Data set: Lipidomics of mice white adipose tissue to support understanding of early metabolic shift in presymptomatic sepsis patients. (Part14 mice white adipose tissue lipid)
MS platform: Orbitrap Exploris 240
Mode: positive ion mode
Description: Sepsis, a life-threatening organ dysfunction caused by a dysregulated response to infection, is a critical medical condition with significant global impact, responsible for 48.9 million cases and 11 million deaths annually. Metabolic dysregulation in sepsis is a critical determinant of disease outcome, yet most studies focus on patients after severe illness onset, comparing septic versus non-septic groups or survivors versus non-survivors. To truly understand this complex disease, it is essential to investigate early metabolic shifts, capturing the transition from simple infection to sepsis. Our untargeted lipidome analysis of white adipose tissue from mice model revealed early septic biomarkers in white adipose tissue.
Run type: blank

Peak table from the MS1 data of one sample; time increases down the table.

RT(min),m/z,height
14.42,555.177,2.5e5
14.42,440.358,2.5e5
14.42,716.437,2.4e5
14.42,1274.254,2.1e5
14.42,1458.313,2.1e5
14.42,459.362,1.7e5
14.42,1283.371,1.5e5
14.43,1262.356,1.5e6
14.43,297.083,5.2e5
14.43,1445.261,5.1e5
14.43,372.102,3.5e5
14.43,225.043,3.3e5
14.43,463.131,3.3e5
14.43,1249.331,3.1e5
14.43,432.280,3.0e5
14.43,396.332,3.0e5
14.43,1306.399,3.0e5
14.43,484.384,2.6e5
14.43,1194.255,2.5e5
14.43,476.307,2.4e5
14.43,344.228,2.3e5
14.43,700.427,2.1e5
14.43,1237.322,1.9e5
14.43,1086.304,1.8e5
14.43,282.905,1.7e5
14.43,712.645,1.6e5
14.44,1389.307,1.9e6
14.44,1409.410,1.7e6
14.44,1334.345,1.4e6
14.44,1128.390,1.2e6
14.44,359.029,1.1e6
14.44,1395.398,1.1e6
14.44,299.062,1.1e6
14.44,355.070,1.1e6
14.44,1369.668,1.0e6
14.44,1369.104,1.0e6
14.44,1333.345,8.3e5
14.44,1353.362,6.7e5
14.44,1113.343,6.6e5
14.44,1333.223,5.4e5
14.44,1112.342,5.3e5
14.44,268.978,5.3e5
14.44,285.010,4.4e5
14.44,1438.457,4.4e5
14.44,342.720,4.0e5
14.44,342.603,4.0e5
14.44,704.520,3.9e5
14.44,468.390,3.7e5
14.44,368.425,3.5e5
14.44,342.470,3.5e5
14.44,342.852,3.4e5
14.44,446.120,3.2e5
14.44,496.421,3.1e5
14.44,1251.231,3.1e5
14.44,283.175,3.1e5
14.44,354.285,3.1e5
14.44,569.433,3.1e5
14.44,1428.356,3.0e5
14.44,470.368,3.0e5
14.44,698.256,3.0e5
14.44,744.260,2.8e5
14.44,740.555,2.3e5
14.44,667.691,2.2e5
14.44,533.280,2.2e5
14.44,424.897,1.8e5
14.44,220.039,1.6e5
14.45,1368.604,1.8e6
14.45,1371.557,1.4e6
14.45,1327.322,1.0e6
14.45,203.086,9.5e5
14.45,1126.391,8.0e5
14.45,1373.599,7.3e5
14.45,565.567,7.0e5
14.45,951.287,5.1e5
14.45,950.287,5.1e5
14.45,1417.397,4.6e5
14.45,342.353,4.5e5
14.45,342.103,4.2e5
14.45,1421.391,4.2e5
14.45,778.916,3.8e5
14.45,704.213,3.7e5
14.45,1329.317,3.6e5
14.45,424.363,3.5e5
14.45,1469.453,3.3e5
14.45,342.589,3.2e5
14.45,616.463,3.2e5
14.45,342.089,2.9e5
14.45,452.394,2.8e5
14.45,342.339,2.7e5
14.45,429.089,2.7e5
14.45,342.839,2.6e5
14.45,772.566,2.5e5
14.45,898.168,2.4e5
14.45,752.562,2.4e5
14.45,660.489,2.1e5
14.45,1084.307,2.1e5
14.45,765.574,2.0e5
14.45,240.096,1.9e5
14.45,646.474,1.9e5
14.47,1478.241,1.0e6
